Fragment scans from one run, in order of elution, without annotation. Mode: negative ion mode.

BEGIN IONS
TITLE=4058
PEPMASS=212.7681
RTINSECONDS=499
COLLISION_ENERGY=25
110.922 100
124.305 93
78.361 90
165.593 82
END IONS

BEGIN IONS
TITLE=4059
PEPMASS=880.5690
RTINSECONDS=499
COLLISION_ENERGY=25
75.008 100
327.233 30
790.542 27
255.234 19
501.015 10
END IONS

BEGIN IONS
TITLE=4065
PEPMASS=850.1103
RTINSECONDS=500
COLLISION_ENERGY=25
790.540 100
327.233 100
255.233 61
283.243 33
480.309 18
168.042 5
229.196 4
224.069 3
462.296 2
283.207 1
301.206 1
249.186 1
177.164 1
301.239 1
END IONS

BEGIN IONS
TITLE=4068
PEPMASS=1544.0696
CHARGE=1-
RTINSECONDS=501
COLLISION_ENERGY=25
279.233 100
738.509 44
476.279 4
82.056 2
140.011 2
458.268 2
END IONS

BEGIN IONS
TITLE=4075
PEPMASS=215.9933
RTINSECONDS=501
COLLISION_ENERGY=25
215.993 100
144.008 2
END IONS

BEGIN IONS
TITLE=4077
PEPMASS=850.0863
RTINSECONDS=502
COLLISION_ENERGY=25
327.233 100
790.540 95
255.233 56
283.243 33
480.310 17
229.197 4
168.043 4
224.068 3
462.296 2
301.211 2
249.186 1
191.178 1
283.207 1
END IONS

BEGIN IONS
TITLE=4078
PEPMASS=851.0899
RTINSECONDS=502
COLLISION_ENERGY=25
791.543 100
327.233 92
255.233 77
328.236 47
283.243 38
790.540 33
256.236 18
480.310 16
284.246 16
481.312 8
168.042 6
229.196 5
224.069 5
87.948 4
462.298 3
301.203 2
301.246 2
249.186 2
END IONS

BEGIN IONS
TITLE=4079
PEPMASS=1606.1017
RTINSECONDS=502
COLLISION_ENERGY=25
740.525 100
790.540 97
277.217 87
327.233 68
255.233 64
283.243 21
480.310 17
301.208 16
301.244 15
279.233 14
1289.685 9
800.542 9
503.216 8
96.857 8
182.053 7
231.155 7
221.121 7
130.187 7
END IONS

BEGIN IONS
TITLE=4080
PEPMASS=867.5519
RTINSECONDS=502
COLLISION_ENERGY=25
327.233 100
230.086 90
344.261 68
109.064 62
83.899 55
END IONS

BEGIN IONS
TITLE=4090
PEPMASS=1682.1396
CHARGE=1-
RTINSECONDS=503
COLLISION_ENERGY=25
327.233 100
790.540 60
817.559 57
816.556 54
791.543 50
281.249 34
255.233 32
283.243 31
328.236 31
284.246 10
282.252 9
480.310 9
506.324 9
256.236 7
168.042 5
229.196 4
224.070 4
481.313 3
END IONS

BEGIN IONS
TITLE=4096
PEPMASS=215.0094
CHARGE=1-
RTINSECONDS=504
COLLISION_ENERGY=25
215.009 100
215.128 1
214.960 1
215.057 1
215.048 1
END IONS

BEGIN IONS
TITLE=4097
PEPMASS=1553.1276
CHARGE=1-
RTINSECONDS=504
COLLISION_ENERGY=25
687.545 100
790.540 8
168.042 5
327.233 5
76.393 3
255.233 2
747.567 2
78.958 2
283.243 1
171.881 1
END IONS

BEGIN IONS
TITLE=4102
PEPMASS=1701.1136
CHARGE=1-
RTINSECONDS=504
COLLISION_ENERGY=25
894.550 100
895.554 96
327.233 73
762.508 56
763.512 51
255.233 49
283.244 24
328.237 21
452.280 10
256.236 9
152.995 9
391.226 8
284.247 7
301.232 6
434.267 6
196.036 5
99.394 4
229.196 4
END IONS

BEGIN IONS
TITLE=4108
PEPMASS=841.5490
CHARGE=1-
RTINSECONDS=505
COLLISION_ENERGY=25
841.552 100
327.233 100
255.233 71
283.243 38
303.232 16
531.321 14
791.549 9
304.236 9
281.248 8
328.238 7
219.053 6
229.195 5
256.237 4
513.312 4
275.080 4
78.958 3
407.320 3
152.995 3
END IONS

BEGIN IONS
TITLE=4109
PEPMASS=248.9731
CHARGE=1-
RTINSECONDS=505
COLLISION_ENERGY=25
248.973 100
249.150 1
249.032 1
248.911 1
END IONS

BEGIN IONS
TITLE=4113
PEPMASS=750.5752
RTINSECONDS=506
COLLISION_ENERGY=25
690.534 100
303.233 90
255.233 89
227.201 87
329.249 53
267.233 39
241.217 26
689.551 11
168.042 8
688.550 8
464.278 7
438.264 6
259.243 5
140.011 5
480.309 4
78.958 4
452.277 4
196.038 4
END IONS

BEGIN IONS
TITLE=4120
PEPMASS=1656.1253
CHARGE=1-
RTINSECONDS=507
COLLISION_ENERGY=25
790.539 100
327.233 60
255.232 35
283.243 20
480.310 11
87.837 4
850.560 3
229.195 3
224.069 2
168.042 2
301.204 2
301.245 1
791.522 1
78.958 1
462.301 1
197.630 1
END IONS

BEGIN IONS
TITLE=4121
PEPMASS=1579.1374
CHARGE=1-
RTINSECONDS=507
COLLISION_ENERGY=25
687.545 100
816.554 9
301.221 6
327.233 5
168.042 5
76.393 3
281.249 3
747.569 2
78.958 2
283.244 1
171.883 1
687.686 1
144.908 1
END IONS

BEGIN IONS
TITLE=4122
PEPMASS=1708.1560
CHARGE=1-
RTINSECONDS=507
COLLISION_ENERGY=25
816.554 100
327.232 57
281.248 34
283.243 19
506.326 9
90.727 3
876.576 3
229.196 2
817.557 2
301.230 2
168.043 2
90.734 2
78.958 1
1659.248 1
224.068 1
488.311 1
1524.979 1
328.234 1
END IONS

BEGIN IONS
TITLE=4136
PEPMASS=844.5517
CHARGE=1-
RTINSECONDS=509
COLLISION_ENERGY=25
844.550 100
327.233 48
419.257 48
283.268 42
152.995 14
463.225 10
534.320 9
277.217 6
283.238 5
255.233 4
194.022 4
712.491 3
229.195 3
516.311 3
303.233 2
279.235 2
304.236 2
78.958 2
END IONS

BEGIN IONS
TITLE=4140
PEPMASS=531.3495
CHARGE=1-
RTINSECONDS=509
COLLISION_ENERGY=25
531.351 100
487.360 8
457.351 6
162.893 3
115.920 2
99.925 2
429.354 2
279.234 2
486.276 1
89.004 1
301.207 1
100.925 1
132.835 1
116.928 1
110.936 1
528.539 1
117.937 1
END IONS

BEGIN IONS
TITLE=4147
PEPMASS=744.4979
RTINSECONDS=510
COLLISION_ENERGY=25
281.227 100
744.499 97
325.218 66
436.284 60
418.274 19
327.233 15
227.181 14
279.235 8
140.011 6
189.164 5
196.037 5
434.265 5
283.243 5
135.117 4
78.958 4
133.102 4
107.085 4
280.236 4
END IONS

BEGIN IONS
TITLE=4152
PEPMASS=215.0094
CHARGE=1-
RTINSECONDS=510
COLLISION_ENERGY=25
215.009 100
215.128 1
214.960 1
END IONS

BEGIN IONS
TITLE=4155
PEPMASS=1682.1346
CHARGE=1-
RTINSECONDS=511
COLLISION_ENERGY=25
327.233 100
816.556 93
790.540 84
283.243 35
281.249 34
255.233 30
480.313 8
506.327 8
168.041 6
229.195 5
224.068 4
90.728 4
301.204 3
87.837 3
850.560 3
462.299 2
78.958 2
739.352 2
END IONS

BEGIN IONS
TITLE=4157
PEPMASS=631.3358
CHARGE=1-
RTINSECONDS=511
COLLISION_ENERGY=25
159.084 100
227.225 9
301.216 9
144.894 5
225.095 4
482.651 4
268.791 4
330.997 4
405.461 4
230.741 4
END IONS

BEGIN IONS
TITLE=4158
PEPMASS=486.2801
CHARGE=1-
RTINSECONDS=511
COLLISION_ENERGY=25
486.280 100
99.925 58
116.928 32
117.935 21
115.920 19
117.927 6
116.920 6
277.948 2
100.933 1
END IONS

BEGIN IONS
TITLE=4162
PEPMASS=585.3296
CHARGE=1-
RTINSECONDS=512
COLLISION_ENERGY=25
159.084 100
569.295 2
161.062 2
501.235 1
301.221 1
END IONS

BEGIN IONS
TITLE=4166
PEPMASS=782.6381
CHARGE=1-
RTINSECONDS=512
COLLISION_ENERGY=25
722.617 100
255.233 16
695.466 12
391.225 11
168.042 10
303.232 9
152.995 7
78.958 5
319.227 5
409.236 5
283.264 5
227.088 2
480.310 2
439.225 2
301.225 2
299.258 1
304.235 1
277.216 1
END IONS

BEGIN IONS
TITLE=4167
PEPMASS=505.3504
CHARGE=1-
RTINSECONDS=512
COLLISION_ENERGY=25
505.351 100
229.580 5
191.615 5
105.265 5
452.276 4
126.219 4
98.273 4
114.430 4
END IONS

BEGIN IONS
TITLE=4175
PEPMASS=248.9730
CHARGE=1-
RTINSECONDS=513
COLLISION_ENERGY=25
248.973 100
248.911 1
249.033 1
249.150 1
END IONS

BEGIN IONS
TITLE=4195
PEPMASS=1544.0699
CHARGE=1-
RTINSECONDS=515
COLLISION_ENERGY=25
762.508 100
327.233 81
255.233 55
283.243 30
452.279 17
229.196 4
140.011 4
84.722 4
196.037 3
434.267 2
78.958 2
301.203 1
506.267 1
191.180 1
249.186 1
190.622 1
303.233 1
177.164 1
END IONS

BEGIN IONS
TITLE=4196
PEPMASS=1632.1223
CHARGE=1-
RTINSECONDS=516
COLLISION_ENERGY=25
790.540 100
766.539 94
303.233 81
255.233 57
327.233 53
283.243 18
480.310 17
826.568 4
168.042 4
259.243 4
462.299 4
87.837 3
224.069 3
85.171 3
766.377 3
229.197 3
301.238 3
78.958 2
END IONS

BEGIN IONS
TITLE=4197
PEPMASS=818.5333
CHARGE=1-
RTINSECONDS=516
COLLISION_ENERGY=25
818.539 100
327.233 80
303.233 66
766.540 34
255.233 29
283.266 26
283.241 23
281.247 13
768.549 13
328.236 12
282.252 11
508.305 10
279.233 9
301.227 9
304.236 8
329.239 8
280.235 6
229.196 5
END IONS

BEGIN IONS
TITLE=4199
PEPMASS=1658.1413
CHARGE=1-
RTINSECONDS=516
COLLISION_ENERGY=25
303.233 100
817.559 79
766.540 76
816.554 72
767.542 61
327.233 57
281.249 38
255.232 34
304.236 30
283.244 24
328.235 20
480.310 10
506.328 9
282.252 8
301.213 8
284.248 7
256.238 7
507.325 5
END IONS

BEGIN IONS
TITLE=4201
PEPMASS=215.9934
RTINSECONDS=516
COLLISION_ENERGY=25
215.993 100
144.008 2
END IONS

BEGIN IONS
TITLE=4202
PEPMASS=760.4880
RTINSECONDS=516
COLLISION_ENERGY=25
303.233 100
279.232 56
500.276 48
280.235 36
269.249 18
714.551 12
270.251 10
255.232 9
152.995 6
171.005 6
327.233 5
253.219 5
94.891 3
END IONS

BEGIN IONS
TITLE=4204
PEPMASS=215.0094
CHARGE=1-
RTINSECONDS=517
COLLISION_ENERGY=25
215.009 100
214.960 1
215.129 1
215.058 1
END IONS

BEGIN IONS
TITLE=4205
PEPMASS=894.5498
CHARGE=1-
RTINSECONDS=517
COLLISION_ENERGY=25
112.985 100
894.550 38
327.233 34
762.509 29
255.233 23
283.243 13
452.277 5
152.995 4
804.517 4
766.541 3
391.226 3
434.269 3
303.233 2
834.528 2
140.011 2
301.235 2
463.224 1
229.197 1
END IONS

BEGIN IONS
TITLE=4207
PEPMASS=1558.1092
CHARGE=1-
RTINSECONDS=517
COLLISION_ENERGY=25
303.233 100
253.217 88
767.542 87
766.540 84
255.233 84
716.525 79
717.527 66
304.237 29
254.220 18
256.236 16
480.311 16
327.233 15
776.530 13
777.529 12
301.240 8
481.313 7
259.243 6
281.249 5
END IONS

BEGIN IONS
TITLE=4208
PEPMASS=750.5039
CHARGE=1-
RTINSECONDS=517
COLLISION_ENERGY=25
303.233 100
267.232 48
750.510 43
255.233 39
690.511 32
227.201 21
315.233 17
301.210 15
259.243 7
140.011 7
289.217 7
358.746 6
END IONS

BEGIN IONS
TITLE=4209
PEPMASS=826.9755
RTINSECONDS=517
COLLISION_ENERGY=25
303.233 100
255.233 41
766.540 33
767.543 19
304.236 13
480.310 9
259.243 7
168.043 4
256.237 3
224.069 2
462.300 2
481.314 1
205.196 1
END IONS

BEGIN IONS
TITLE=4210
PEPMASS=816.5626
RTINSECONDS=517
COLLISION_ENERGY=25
327.233 100
281.249 84
303.233 83
766.539 48
816.556 47
283.243 44
255.233 30
506.325 19
168.043 10
480.309 8
224.069 8
279.233 5
229.196 5
259.243 5
488.315 3
301.201 3
301.238 2
462.299 2
END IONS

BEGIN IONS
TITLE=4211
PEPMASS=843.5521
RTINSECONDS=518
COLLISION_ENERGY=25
303.232 100
843.564 73
709.232 63
168.039 63
166.997 59
END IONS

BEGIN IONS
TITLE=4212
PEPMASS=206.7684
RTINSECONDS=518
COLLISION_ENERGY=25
87.548 100
118.201 99
129.669 92
178.749 86
78.664 84
END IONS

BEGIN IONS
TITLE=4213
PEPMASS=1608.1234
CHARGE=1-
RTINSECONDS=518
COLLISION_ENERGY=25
303.233 100
766.539 67
767.542 62
255.233 37
304.236 28
480.310 9
256.236 8
259.243 5
481.313 3
826.560 3
827.565 3
168.042 3
85.170 3
85.282 2
224.069 2
462.299 1
260.246 1
75.806 1
END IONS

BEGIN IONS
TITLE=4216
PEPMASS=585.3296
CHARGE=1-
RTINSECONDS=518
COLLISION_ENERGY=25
159.084 100
301.211 7
161.062 2
528.413 2
270.031 2
END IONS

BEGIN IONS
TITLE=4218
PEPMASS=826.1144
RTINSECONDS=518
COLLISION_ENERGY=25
303.233 100
766.540 51
255.233 36
480.310 9
259.243 5
168.043 3
224.069 2
462.301 2
END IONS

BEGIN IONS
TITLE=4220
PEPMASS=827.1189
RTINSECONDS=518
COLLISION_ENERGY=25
303.233 100
767.543 67
304.236 52
255.233 41
766.540 15
256.236 15
480.310 9
481.313 6
259.243 5
168.043 4
224.069 3
260.245 3
205.195 1
END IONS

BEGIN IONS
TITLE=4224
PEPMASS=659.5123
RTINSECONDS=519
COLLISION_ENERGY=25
659.516 100
140.011 20
168.050 5
279.213 4
83.916 4
129.938 4
END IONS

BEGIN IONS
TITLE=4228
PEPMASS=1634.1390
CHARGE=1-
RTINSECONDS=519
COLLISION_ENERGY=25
303.233 100
793.559 65
792.555 64
766.540 60
255.233 58
329.248 57
767.544 56
304.236 28
330.252 19
256.236 13
480.309 12
281.248 7
168.042 5
481.312 5
259.244 4
301.211 4
853.575 3
285.259 3
END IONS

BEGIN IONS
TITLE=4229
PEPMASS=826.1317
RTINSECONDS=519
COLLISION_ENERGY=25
303.233 100
766.540 65
255.233 35
480.310 10
259.243 5
168.042 3
462.300 2
224.069 2
205.196 1
END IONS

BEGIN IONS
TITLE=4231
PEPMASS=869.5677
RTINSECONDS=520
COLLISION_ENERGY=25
88.003 100
87.008 38
301.219 14
303.232 14
869.576 6
766.538 6
255.233 5
173.135 5
129.169 4
END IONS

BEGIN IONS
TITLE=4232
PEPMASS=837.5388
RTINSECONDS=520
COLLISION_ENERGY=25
837.544 100
750.511 40
283.264 28
284.267 26
421.265 21
152.995 20
301.209 20
420.260 15
285.270 13
78.958 11
419.256 11
241.011 9
579.573 9
118.152 8
329.151 8
110.928 8
124.032 7
75.050 6
END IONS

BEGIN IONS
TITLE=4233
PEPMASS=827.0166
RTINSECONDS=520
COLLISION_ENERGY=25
303.233 100
255.233 40
766.540 39
767.543 25
304.236 20
480.309 8
256.236 6
259.243 6
168.042 3
224.070 2
481.312 2
260.246 2
301.225 1
205.195 1
462.299 1
766.378 1
END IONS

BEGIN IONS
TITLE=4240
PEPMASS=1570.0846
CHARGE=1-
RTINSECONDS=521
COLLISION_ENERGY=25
762.508 100
327.233 84
255.233 61
283.243 33
452.279 17
140.011 5
229.196 5
196.038 4
763.510 4
84.722 3
434.268 3
78.958 2
328.237 2
764.514 1
788.523 1
256.237 1
249.186 1
506.268 1
END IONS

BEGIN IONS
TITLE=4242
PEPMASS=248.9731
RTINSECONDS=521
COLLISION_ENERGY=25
248.973 100
249.036 1
249.150 1
END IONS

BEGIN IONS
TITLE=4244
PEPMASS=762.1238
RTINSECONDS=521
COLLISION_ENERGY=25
327.233 100
255.233 79
283.243 44
452.279 20
140.011 8
229.196 6
196.038 5
434.268 3
177.164 2
78.958 1
301.227 1
249.186 1
506.265 1
191.180 1
297.222 1
END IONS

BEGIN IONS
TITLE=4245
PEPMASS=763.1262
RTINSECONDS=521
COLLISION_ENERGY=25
327.233 100
255.233 100
328.236 91
256.236 53
283.243 44
284.247 36
452.279 19
453.282 16
140.011 13
196.038 10
229.196 7
230.199 5
435.271 3
434.268 3
78.958 3
177.164 2
301.210 2
249.184 2
END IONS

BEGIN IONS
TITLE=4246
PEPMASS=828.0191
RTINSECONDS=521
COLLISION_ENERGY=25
303.233 100
304.236 87
767.544 68
255.233 46
768.547 28
256.236 28
305.240 11
481.313 8
480.309 8
259.243 6
260.246 6
168.042 4
766.541 3
224.069 3
257.240 3
482.314 2
304.277 2
767.382 2
END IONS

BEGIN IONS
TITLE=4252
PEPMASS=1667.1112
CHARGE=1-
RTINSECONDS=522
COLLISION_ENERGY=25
885.551 100
303.233 13
283.264 11
241.012 10
419.257 7
581.310 7
98.393 4
152.995 3
78.958 3
223.001 2
599.318 2
297.037 2
221.380 1
601.277 1
886.546 1
END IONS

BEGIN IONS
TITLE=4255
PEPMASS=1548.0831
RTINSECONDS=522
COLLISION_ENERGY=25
327.233 100
255.233 92
764.514 90
328.237 81
765.519 70
763.510 64
762.508 53
283.244 41
329.239 40
256.236 39
284.246 29
766.526 22
452.277 18
257.239 16
301.225 14
453.285 12
140.012 11
285.250 10
END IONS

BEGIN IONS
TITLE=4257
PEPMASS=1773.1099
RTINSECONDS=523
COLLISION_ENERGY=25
885.550 100
886.554 92
241.012 21
283.264 19
303.234 19
419.257 9
581.315 9
152.995 6
78.958 5
223.001 5
284.267 4
98.505 4
98.394 4
420.260 3
304.236 3
601.278 3
886.753 3
98.512 2
END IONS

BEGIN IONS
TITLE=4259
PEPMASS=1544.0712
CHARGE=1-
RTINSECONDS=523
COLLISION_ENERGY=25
327.233 100
762.508 84
763.512 83
255.233 73
283.243 37
328.236 34
452.279 19
256.236 16
284.246 12
453.282 7
140.011 6
229.196 6
196.038 5
78.958 4
434.267 3
84.722 3
84.834 3
249.187 2
END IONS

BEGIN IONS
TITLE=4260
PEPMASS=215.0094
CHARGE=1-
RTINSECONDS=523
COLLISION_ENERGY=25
215.009 100
214.960 1
215.128 1
END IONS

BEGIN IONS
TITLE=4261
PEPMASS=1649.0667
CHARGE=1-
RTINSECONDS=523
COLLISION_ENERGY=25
886.553 100
885.550 91
241.012 20
303.233 17
283.264 16
419.257 10
581.311 9
152.995 5
304.236 5
78.958 4
284.267 4
223.001 4
98.505 4
420.261 3
582.315 3
297.039 3
98.393 3
599.324 2
END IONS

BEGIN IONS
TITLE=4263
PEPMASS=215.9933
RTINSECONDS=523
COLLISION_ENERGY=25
215.993 100
144.008 2
END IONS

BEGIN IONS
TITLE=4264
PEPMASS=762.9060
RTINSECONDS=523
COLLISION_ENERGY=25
327.233 100
255.233 85
283.243 42
452.278 18
140.011 8
328.236 8
229.196 7
196.037 6
256.235 3
434.267 3
301.218 3
284.247 2
78.958 2
453.282 2
177.164 2
249.186 2
191.180 1
524.278 1
END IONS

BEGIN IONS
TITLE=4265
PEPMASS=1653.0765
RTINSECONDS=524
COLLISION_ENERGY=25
887.556 100
886.552 74
888.564 73
889.571 33
241.011 29
885.552 24
303.233 17
304.234 16
283.265 15
301.245 15
284.268 13
152.996 10
301.206 10
78.958 9
682.811 8
301.078 8
789.809 8
161.689 7
END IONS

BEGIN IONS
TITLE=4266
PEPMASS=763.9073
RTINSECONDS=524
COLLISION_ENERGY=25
255.233 100
328.236 97
327.233 92
256.236 63
283.243 43
284.246 41
453.281 20
452.279 18
140.011 16
196.037 10
229.196 8
329.239 8
230.199 6
434.268 4
301.201 4
257.239 3
78.958 3
301.245 3
END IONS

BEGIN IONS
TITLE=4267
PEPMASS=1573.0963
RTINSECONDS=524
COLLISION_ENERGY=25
763.512 100
327.233 95
764.515 93
328.236 85
255.233 81
256.236 44
762.509 38
283.243 35
765.518 35
284.246 29
329.239 26
452.279 18
453.282 14
257.238 12
301.238 11
454.284 8
140.011 8
285.249 8
END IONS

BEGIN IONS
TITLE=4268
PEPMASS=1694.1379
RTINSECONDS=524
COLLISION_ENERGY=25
885.550 100
886.553 94
241.012 21
303.233 18
283.265 17
419.255 11
581.309 10
223.001 6
152.995 5
304.236 5
284.268 5
582.316 4
98.394 4
78.958 4
98.506 3
886.350 3
887.553 2
259.024 2
END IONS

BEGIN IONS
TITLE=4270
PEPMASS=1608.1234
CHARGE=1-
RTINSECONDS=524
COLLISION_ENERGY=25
303.233 100
766.541 69
767.544 66
255.233 34
304.236 29
480.311 10
256.236 9
259.243 7
168.043 4
301.225 4
481.314 3
827.564 3
826.567 3
85.171 2
224.068 2
85.282 2
191.881 2
318.452 2
END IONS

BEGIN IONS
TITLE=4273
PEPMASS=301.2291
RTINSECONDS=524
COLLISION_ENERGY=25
291.271 100
117.859 91
END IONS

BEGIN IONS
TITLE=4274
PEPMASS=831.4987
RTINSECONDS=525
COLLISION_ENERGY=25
763.511 100
327.233 57
328.236 52
255.233 47
256.237 29
283.243 20
284.245 19
453.280 12
771.550 10
452.279 10
305.239 5
140.012 4
229.194 4
301.237 4
304.236 4
139.920 3
196.038 3
190.873 3
END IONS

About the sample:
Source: Mus musculus
Mass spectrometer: Thermo Q Exactive Plus Orbitrap
Study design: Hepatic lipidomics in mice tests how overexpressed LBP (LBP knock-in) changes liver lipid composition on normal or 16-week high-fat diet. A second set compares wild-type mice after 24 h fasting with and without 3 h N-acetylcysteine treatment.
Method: negative mode, reversed phase C18
Genotype: wild type
Treatment: 24 h fasting, no NAC
Material: liver
Sample: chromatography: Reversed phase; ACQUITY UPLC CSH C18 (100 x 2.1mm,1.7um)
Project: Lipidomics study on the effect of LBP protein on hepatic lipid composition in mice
